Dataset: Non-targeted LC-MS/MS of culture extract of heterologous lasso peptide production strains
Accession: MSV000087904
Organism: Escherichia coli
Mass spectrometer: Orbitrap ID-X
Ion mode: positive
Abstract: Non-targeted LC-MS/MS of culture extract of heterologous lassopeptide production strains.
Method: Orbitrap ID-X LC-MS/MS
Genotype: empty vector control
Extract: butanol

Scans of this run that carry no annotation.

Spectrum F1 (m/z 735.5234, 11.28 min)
#M/Z	Abundance
87.0453	6
89.0616	22
90.0645	7
91.0653	4
97.1056	4
117.0933	5
133.0785	5
133.0892	12
177.8032	4
212.0220	4
222.7992	4
450.2989	4
451.3033	7
454.4940	4
593.3987	5
667.4125	4
677.4885	6
735.5266	100

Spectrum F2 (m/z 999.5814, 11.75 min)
#M/Z	Abundance
219.1740	9
355.0708	18
368.3413	9
848.7656	9
999.5839	100

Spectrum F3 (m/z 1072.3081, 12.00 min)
#M/Z	Abundance
149.0448	20
167.0555	8
221.0846	7
223.0638	11
225.0432	14
227.0223	5
239.0951	5
268.9789	14
269.9793	5
281.0518	22
282.0526	8
285.0103	46
286.0109	16
299.0625	42
300.0630	16
324.9871	4
341.0185	19
342.0190	7
344.9771	5
355.0703	100
356.0709	49
359.0288	51
360.0291	22
371.1020	25
372.1032	13
415.0381	5
429.0898	26
430.0908	19
445.1202	7
446.1216	6

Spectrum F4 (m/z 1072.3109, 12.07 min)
#M/Z	Abundance
149.0446	19
167.0553	7
221.0844	7
223.0635	12
225.0429	12
239.0945	6
268.9787	14
281.0516	22
282.0526	7
285.0100	44
286.0102	14
299.0621	43
300.0625	16
341.0178	17
342.0185	9
344.9767	5
355.0697	100
356.0705	52
359.0283	50
360.0286	25
371.1014	25
372.1023	15
373.0804	4
415.0367	6
429.0891	28
430.0899	18
445.1201	7
446.1205	7

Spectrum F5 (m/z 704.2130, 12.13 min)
#M/Z	Abundance
87.0453	13
89.0609	100
90.0644	13
91.0586	20
133.0880	55
134.0914	17
149.0474	14
177.1151	12
223.0678	33
224.0687	11
225.0656	9
268.9837	7
281.0569	13
285.0153	28
286.0164	9
287.0134	14
299.0681	21
300.0682	9
301.0660	16
341.0243	9
343.0223	12
355.0766	55
356.0774	30
357.0753	64
359.0356	25
360.0354	15
361.0334	27
371.1088	15
372.1092	10
373.1062	22
429.0976	10
430.0965	10
431.0962	26
447.1278	10
504.3206	11
505.3228	14

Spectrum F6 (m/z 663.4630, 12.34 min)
#M/Z	Abundance
87.0438	3
117.0910	3
383.1411	10
439.2035	31
495.2654	62
551.3278	24
607.3899	17
663.4634	100

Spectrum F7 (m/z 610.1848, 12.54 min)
#M/Z	Abundance
91.0572	12
149.0447	15
167.0553	6
221.0845	26
239.0948	20
268.9785	9
281.0511	13
282.2794	9
285.0099	29
299.0619	23
310.3100	8
344.9758	5
355.0693	100
415.0357	6
418.9948	8

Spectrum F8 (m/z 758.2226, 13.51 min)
#M/Z	Abundance
91.0571	11
149.0444	51
150.0448	7
167.0551	22
221.0843	30
222.0854	12
225.0429	23
226.0438	9
227.0220	7
239.0949	20
240.0958	11
268.9787	5
281.0515	50
282.0527	29
285.0100	12
286.0114	5
299.0621	100
300.0629	61
341.0181	17
342.0189	12
344.9767	19
345.9765	11
355.0700	27
356.0697	21
359.0283	39
360.0291	31
385.1795	5
387.1797	4
415.0374	22
416.0381	23
429.0891	20
430.0902	28
503.1075	13
504.1084	26

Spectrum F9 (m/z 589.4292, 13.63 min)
#M/Z	Abundance
89.0603	7
133.0869	2
385.1834	56
453.1710	11
589.4348	100
